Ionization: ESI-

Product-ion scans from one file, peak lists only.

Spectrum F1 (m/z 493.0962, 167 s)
493.096:100

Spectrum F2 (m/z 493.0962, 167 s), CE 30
96.858:100 72.476:85

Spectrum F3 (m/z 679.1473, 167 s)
679.148:100

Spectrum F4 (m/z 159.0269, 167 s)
159.027:100

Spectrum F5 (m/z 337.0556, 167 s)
177.038:100 159.027:56 337.056:33 178.040:4

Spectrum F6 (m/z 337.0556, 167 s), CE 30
159.026:100 133.027:52 96.861:38 177.016:26

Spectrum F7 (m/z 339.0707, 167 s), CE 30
177.037:100 159.027:62 113.021:6 141.016:5

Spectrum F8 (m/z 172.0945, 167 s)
172.095:100

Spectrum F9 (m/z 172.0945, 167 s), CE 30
130.084:100 172.095:20

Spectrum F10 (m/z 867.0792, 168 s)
867.080:100

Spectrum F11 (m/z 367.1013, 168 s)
367.101:100

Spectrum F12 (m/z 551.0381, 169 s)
551.038:100

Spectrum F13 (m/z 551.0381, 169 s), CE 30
300.997:100 96.858:53 169.011:47 166.995:29

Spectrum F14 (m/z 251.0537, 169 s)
251.054:100 163.037:37 164.040:3 161.042:2

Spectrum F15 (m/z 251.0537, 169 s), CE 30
163.037:100 87.006:72 91.053:44 145.063:17 96.863:17 96.856:12

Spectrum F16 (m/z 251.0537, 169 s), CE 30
105.016:100 163.037:88 87.006:77

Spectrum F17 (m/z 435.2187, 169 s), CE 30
301.995:100 303.002:79 300.994:45 299.989:36

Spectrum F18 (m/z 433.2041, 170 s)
433.205:100

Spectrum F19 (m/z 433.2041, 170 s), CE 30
299.989:100 300.997:69 96.858:9

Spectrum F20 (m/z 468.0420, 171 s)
468.043:100 281.065:80 191.017:32 282.068:9 321.060:6

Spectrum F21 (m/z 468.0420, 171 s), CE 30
169.011:100 125.021:42 300.996:40 468.042:31

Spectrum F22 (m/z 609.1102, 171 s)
609.111:100

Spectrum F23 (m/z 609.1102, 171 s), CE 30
301.033:100 609.108:18 151.001:18 178.995:13 71.011:7 300.027:6 96.858:6 307.065:5

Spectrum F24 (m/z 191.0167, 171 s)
191.017:100

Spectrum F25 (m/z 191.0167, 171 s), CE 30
111.006:100 102.946:81 85.027:47 87.006:33 146.936:18 191.017:10 87.922:8 96.859:8 57.032:6 58.957:4 129.016:4

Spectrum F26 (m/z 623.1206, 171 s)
623.120:100

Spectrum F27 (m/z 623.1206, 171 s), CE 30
301.034:100 96.862:64 72.206:51 96.856:25

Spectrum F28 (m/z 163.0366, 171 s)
163.037:100 161.042:5

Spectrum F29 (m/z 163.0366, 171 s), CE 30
119.047:100 91.052:81 96.860:36 163.037:27 118.989:23 142.990:19 92.993:17

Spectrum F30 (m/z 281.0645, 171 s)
281.065:100

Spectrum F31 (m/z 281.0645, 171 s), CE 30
163.037:100 119.047:33 135.027:19 96.862:14 119.032:7

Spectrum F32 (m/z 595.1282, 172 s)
339.070:100 337.056:20 595.129:16 340.073:14 177.037:8

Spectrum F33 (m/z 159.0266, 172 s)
159.027:100

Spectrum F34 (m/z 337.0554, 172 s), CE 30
159.027:100 133.027:76

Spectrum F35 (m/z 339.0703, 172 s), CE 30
177.037:100 159.027:82 96.860:32 72.187:13

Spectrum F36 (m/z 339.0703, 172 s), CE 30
159.027:100 177.037:90 96.860:14

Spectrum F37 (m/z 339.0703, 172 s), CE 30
177.038:100 96.863:82

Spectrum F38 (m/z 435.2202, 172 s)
435.220:100

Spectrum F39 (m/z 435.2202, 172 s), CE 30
96.861:100 72.207:35 72.211:35

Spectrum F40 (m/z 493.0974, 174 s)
493.098:100 337.091:65 246.043:10 338.095:8 451.085:7

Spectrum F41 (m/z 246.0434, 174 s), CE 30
246.042:100 96.861:58 179.032:33 169.011:32 135.042:23 161.021:22

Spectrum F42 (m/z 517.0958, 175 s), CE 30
85.027:100 191.016:73

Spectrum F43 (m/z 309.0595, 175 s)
309.060:100 258.044:32 259.046:1

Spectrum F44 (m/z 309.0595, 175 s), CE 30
147.027:100 129.016:47 96.859:22 73.273:15

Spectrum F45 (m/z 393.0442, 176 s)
393.044:100

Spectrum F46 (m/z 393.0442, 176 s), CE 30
169.011:100 125.022:37 393.044:33

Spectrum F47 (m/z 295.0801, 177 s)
295.080:100

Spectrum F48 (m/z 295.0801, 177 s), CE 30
161.021:100 133.048:74

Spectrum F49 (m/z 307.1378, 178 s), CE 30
307.137:100 145.084:59 96.860:23

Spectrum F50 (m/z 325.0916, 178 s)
325.092:100 307.138:2

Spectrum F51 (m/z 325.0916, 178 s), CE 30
119.047:100 325.090:11 163.037:6

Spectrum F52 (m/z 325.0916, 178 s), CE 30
119.047:100

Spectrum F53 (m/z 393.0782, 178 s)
161.079:100 203.090:33 393.079:13 162.082:5

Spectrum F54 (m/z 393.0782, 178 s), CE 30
96.859:100 119.048:46 72.164:43 169.011:39

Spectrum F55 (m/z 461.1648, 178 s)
300.998:100 302.000:13 461.165:7

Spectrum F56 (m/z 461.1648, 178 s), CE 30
96.860:100 415.160:49 89.022:46 72.373:36

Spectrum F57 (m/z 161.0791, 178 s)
161.079:100

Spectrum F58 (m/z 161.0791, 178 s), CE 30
161.079:100 99.042:77 117.053:43 115.037:37 71.048:21 87.042:15 71.012:8 115.074:7 133.026:4

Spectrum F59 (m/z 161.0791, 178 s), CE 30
161.079:100 99.042:56 96.857:55 117.053:41 115.037:37 96.864:32 71.048:22 71.011:20 73.027:16

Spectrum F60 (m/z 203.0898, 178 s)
161.079:100 203.090:33 162.082:5
